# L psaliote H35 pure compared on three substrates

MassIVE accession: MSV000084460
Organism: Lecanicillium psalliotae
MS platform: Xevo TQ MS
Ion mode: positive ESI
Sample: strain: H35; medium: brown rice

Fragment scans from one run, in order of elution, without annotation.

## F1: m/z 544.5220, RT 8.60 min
262.2523:999 263.2503:165 102.1332:82 190.1708:58 131.0836:53 161.1281:51 117.0758:45 247.2462:42 405.3456:40 165.0633:39 177.0916:33 494.2435:32 376.1687:31 504.3755:31

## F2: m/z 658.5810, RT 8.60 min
353.2660:999 354.2783:95 397.3486:63 306.2256:49

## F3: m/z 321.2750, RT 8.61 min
238.9047:999 192.9034:971 198.9425:842 201.8653:685 210.9125:647 199.8984:534 238.9160:533 242.8403:530 281.0545:500 196.8343:478 201.8915:319 194.8880:311 240.8346:293 256.8970:279

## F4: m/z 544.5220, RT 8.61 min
455.1831:999 262.2520:391 375.7910:270 539.2728:179 353.3816:128 319.1944:126 152.0578:115 246.8610:113 151.0714:97 428.1361:89 461.8250:85 445.8304:81 145.1023:79 364.8535:79

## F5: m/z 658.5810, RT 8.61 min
140.0326:999 161.0471:942 89.0622:797 383.2014:736 481.6754:614 397.7095:606 163.0392:592 546.1727:569 537.1273:538 627.0869:525 532.6116:520 490.7378:488 639.3174:476 174.0663:465

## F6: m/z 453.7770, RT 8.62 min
236.7028:999 302.8143:891 324.6894:875 371.8027:806

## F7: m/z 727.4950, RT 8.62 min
431.1918:999 389.9915:455 89.0589:379 430.1803:347 430.6991:308 579.2514:251 431.6883:246 431.7090:237 133.0841:230 230.9811:226 607.1784:207 189.9703:204 541.1895:202 570.8110:175

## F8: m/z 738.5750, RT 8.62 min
597.4885:999 598.4932:434 599.4986:107 317.2473:53 337.2767:46 335.2623:46 599.2914:45 399.0396:40 89.0610:33

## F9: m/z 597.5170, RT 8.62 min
597.5199:999 119.0877:656 334.7720:641 479.1389:634 392.7730:627 385.2634:613 578.6545:607 541.4492:597 135.1173:548 95.0830:507 316.8022:492 67.0548:462 555.7324:462 145.1012:398

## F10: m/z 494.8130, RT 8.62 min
454.3120:999 322.7881:978 394.8174:967 318.7916:759 363.7894:636 349.2902:548 278.7953:543 297.1257:524 350.8324:507 414.7940:507 393.8282:475 409.8469:470 279.8893:441 312.2917:425

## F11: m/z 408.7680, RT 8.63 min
203.1072:999 327.2176:346 368.2337:323 390.7722:233 327.2030:232 325.1950:186 260.8315:174 350.8339:137 205.1241:114 369.8143:114 109.1010:110 391.2772:109 262.8518:105 243.1354:104

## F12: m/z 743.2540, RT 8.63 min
506.4453:999 133.0926:759 662.0303:505 138.0317:440 293.2090:358 232.2160:344 545.4475:337 699.0185:311 593.9286:294 327.7229:290 570.0737:265 313.1615:254 258.0752:236 133.0846:228

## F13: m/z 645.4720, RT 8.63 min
177.0532:999 470.6531:276 645.4788:239 145.0487:195 318.7889:161 520.9750:161 317.2468:152 160.0456:150 560.4312:148 379.2819:143 280.0128:141 302.8121:141 337.2652:140 125.0291:126

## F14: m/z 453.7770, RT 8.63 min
395.8793:999 305.3324:597 371.8062:550 290.7848:472 293.8351:430 413.2826:417 347.7836:410 326.2925:347 333.7852:347 298.8114:333 332.2553:328 350.8851:319 348.2712:312 349.7948:310

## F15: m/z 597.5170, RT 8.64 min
435.6721:999 317.2479:895 425.6941:805 135.1174:664 580.4659:625 494.7306:599 441.6852:580 422.7289:567 493.1359:528 476.2178:516 480.7017:477 562.3167:445 213.1664:432 469.0469:432

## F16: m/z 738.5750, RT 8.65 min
597.4897:999 598.4883:524 317.2509:117 586.7123:115 599.4985:89 658.2833:82 526.4517:78 614.6216:73 501.2423:72 105.0710:60 318.2495:60 545.4335:58 582.3359:58 598.5357:49

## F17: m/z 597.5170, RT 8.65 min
456.1485:999 196.9806:866 542.4713:742 425.6704:656 426.4000:647 269.8082:638 289.7904:618 435.0794:561 508.7284:495 516.9962:476 376.2887:466 422.7050:466 457.2727:438 291.6945:428

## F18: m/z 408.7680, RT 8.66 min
203.1073:999 327.2106:806 368.2374:473 350.8419:208 205.1226:204 345.2195:197 369.2326:172 151.0744:168 260.8342:154 325.1964:150 204.1048:132 370.2467:111 229.1235:96 206.1299:95

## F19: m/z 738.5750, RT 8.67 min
597.4853:999 598.4938:348 318.3590:145 410.1042:101 599.4883:95 451.7405:90 545.3685:86 502.7348:71 98.0623:62 526.9523:57 516.0477:52 679.2880:47 611.6124:47 484.4642:46

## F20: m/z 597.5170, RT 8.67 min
297.2538:999 315.0294:787 244.8168:698 491.3805:590 497.1097:390 424.7360:375 304.3201:293 318.8000:279 423.8152:264 489.7271:227 585.8705:227 320.8025:215 512.3143:212 492.5088:208

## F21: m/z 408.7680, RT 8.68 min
203.1078:999 327.2118:838 368.2389:594 191.1091:191 328.2154:159 325.1991:149 151.0766:137 95.0858:124 189.0917:113 204.1118:97 386.2482:95 369.2367:81 188.9039:75 205.1151:74

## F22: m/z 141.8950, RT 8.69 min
102.0139:999 103.9565:279 60.9870:156 103.0155:51 120.0235:50

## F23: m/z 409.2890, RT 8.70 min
203.1062:999 327.2147:553 368.2347:349 204.1124:134 369.2404:133 189.0900:118 325.1948:91 345.2159:90 151.0760:67 312.8780:63 191.1057:62 205.1228:61 328.2120:57 328.2262:54

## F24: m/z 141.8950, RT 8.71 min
102.0129:999 103.9560:301 60.9877:168 120.0250:124 104.0162:57 103.0114:39

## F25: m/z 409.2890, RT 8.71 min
203.1060:999 327.2119:784 368.2376:742 204.1092:258 191.1113:192 151.0776:174 353.2310:164 189.0926:156 245.1582:141 136.1079:133 310.8064:130 326.8290:89 370.2268:85 369.2423:83

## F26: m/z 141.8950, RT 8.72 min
102.0145:999 60.9867:205 103.9572:188 120.0235:105 103.0162:42

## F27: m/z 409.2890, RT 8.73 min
368.2355:999 327.2113:972 203.1087:355 325.1990:268 350.8819:173 151.0755:151 369.2361:122 345.2200:120 276.8726:117 324.1846:105 189.0928:98 262.8481:94 350.8392:93 155.0285:85

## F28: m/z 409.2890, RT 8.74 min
327.2107:999 368.2369:800 203.1051:299 369.2467:217 345.2165:176 328.2148:174 325.1984:154 369.2219:143 350.8324:113 370.2231:109 350.8853:108 369.2742:89 324.8061:85 151.0754:85

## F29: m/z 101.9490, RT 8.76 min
65.2959:999 60.3522:651 53.6788:586 97.1772:477 65.2501:449 85.7314:440 66.3197:422 86.8185:385

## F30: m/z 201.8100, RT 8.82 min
120.9766:999 80.9484:761 160.0502:622 162.0030:453 157.0549:415 139.9798:377 97.9714:264 123.9591:243 114.9937:217 120.9693:203 121.0905:198 119.9011:194 182.9913:189 132.9864:179

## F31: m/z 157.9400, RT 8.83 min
97.9666:999 116.0281:975 142.0718:466 74.9395:391 115.9850:362 102.0136:358 97.9750:326 143.0368:319 144.0428:310

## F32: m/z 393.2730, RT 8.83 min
308.3424:999 276.8697:782 242.8756:731 350.8795:606 295.7901:606 354.2232:590 363.2769:566 292.9211:549 175.9995:511 310.9468:502 277.8869:456 276.8896:406 356.2323:385 313.1936:370

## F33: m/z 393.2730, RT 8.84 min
313.8781:999 276.8789:674 340.9182:674 259.8180:533 312.8136:502 292.8876:497 136.9810:435 234.9241:435 271.8372:385 327.0268:356 350.8896:332 141.9653:319 314.8031:319 310.9385:315

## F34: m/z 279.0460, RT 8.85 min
201.0476:999 205.9100:133 196.9083:102 174.9066:85 200.8545:70 213.8849:63 172.8706:56 188.9115:52 193.9014:42 202.0443:42 211.8987:42 238.0051:42

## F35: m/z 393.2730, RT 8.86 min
296.3293:999 313.1976:858 353.9883:840 338.9257:778 350.8755:748 276.8795:738 255.8702:708 298.8340:658 350.8943:608 224.8895:599 307.0999:589 219.0934:579 251.8187:569 306.8944:549

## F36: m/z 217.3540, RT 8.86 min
96.9617:999 137.9889:739 133.9274:566 92.9008:187 54.0333:166 178.0206:157 178.0697:146 179.9920:137 205.1385:137 155.0508:121 138.9867:112 94.9702:106 73.9477:101 176.9873:89

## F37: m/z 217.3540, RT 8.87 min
96.9626:999 178.0109:350 137.9876:317 133.9256:122 94.9666:120 176.9526:81 159.9975:81 92.9037:77 201.0560:56 138.9594:55 164.1089:54 138.9704:53 113.9741:53 160.0072:52

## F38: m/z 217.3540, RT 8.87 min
96.9622:999 137.9897:835 178.0156:307 128.9512:270 133.9220:224 114.9718:136 145.9597:112 176.9601:99 120.9517:92 145.0647:92 115.0630:90 136.0142:90 149.9527:88 141.0104:86

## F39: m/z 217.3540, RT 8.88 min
96.9617:999 137.9888:379 133.9268:355 138.9632:181 178.0147:178 141.0144:124 159.9999:122 106.0186:99 113.9635:98 156.0745:87 215.0337:74 200.0530:70 178.9771:68 138.1076:66

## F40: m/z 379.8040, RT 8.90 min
340.2414:999 321.8816:829 299.2215:543 342.2386:541 320.8915:539 340.2088:535 278.8775:527 341.0976:487 277.8799:416 341.2362:392 210.8635:364 299.1804:335 263.8779:331 317.1745:292

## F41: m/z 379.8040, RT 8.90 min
340.2430:999 340.2061:886 322.8843:664 321.8753:619 341.0894:441 341.2574:388 339.0706:363 299.2173:338 291.8466:330 289.3356:322 141.9506:283 253.9290:267 341.0271:267 154.0088:263

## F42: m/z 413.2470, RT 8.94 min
334.8341:999 338.9358:902 353.2321:592 290.3095:530 290.8503:488 260.8399:451 252.8805:441 308.3003:437 285.8805:406 355.2438:368 192.1240:353 313.8597:349 316.8270:340 332.8453:317

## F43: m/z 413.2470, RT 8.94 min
334.8368:999 338.9237:499 284.0886:494 290.8503:477 314.8481:415 261.8471:406 226.9577:300 354.2370:296 323.3344:291 353.2310:276 358.0315:274 373.2482:269 379.9609:260 395.0594:234

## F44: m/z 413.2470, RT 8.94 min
334.8360:999 338.9301:520 293.9450:405 290.8456:352 380.0020:340 260.8357:285 304.8304:265 372.8892:242 303.8266:228 373.2566:225 334.1939:220 332.8479:206 305.8492:203 354.8064:194

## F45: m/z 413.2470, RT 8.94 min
334.8223:999 338.9309:894 334.8414:604 297.8479:366 306.7997:343 373.2667:277 249.8263:235 353.2326:235 358.0233:233 260.8459:204 327.8654:204 292.9265:202 290.8410:199 332.8196:193
